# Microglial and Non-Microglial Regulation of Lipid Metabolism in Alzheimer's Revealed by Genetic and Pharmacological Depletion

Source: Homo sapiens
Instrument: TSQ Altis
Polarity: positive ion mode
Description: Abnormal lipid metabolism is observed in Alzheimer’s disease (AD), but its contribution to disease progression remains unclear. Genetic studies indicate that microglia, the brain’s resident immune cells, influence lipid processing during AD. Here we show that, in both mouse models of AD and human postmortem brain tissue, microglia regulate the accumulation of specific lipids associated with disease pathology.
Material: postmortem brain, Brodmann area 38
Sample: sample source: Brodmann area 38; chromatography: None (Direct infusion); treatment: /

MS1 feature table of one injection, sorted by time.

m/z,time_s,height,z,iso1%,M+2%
881.6,394,2.7e4,-,-,-
870.2,394,2.7e4,-,-,-
925.0,394,2.1e4,-,-,-
979.1,394,1.5e4,-,-,-
932.2,394,1.5e4,-,-,-
700.5,395,8.5e4,1,55,-
604.1,395,4.8e4,-,-,-
871.7,395,4.0e4,-,-,-
703.2,395,3.7e4,-,-,-
876.8,395,3.3e4,-,-,-
944.9,395,3.0e4,-,-,-
870.8,395,2.3e4,-,-,-
611.4,396,5.8e4,-,-,-
659.3,396,5.5e4,-,-,-
623.8,396,5.4e4,-,-,-
655.4,396,5.2e4,-,-,-
848.1,396,4.4e4,-,-,-
729.9,396,3.6e4,-,-,-
672.6,396,3.5e4,-,-,-
705.0,396,3.5e4,-,-,-
713.0,397,5.9e4,-,-,-
620.3,397,5.3e4,-,-,-
671.3,397,5.2e4,-,-,-
846.9,397,4.6e4,-,-,-
658.2,397,4.4e4,-,-,-
623.4,397,4.0e4,-,-,-
934.6,397,2.9e4,1,84,-
955.6,397,2.5e4,-,-,-
933.4,397,2.3e4,-,-,-
830.7,398,6.5e4,-,-,-
650.2,398,5.1e4,-,-,-
712.0,398,4.9e4,-,-,-
636.2,398,4.7e4,-,-,-
672.2,398,4.4e4,-,-,-
826.7,398,4.0e4,-,-,-
771.1,398,3.8e4,-,-,-
931.8,398,3.6e4,-,-,-
998.5,398,2.0e4,1,80,-
660.3,398,7.0e4,-,-,-
753.9,398,6.4e4,-,-,-
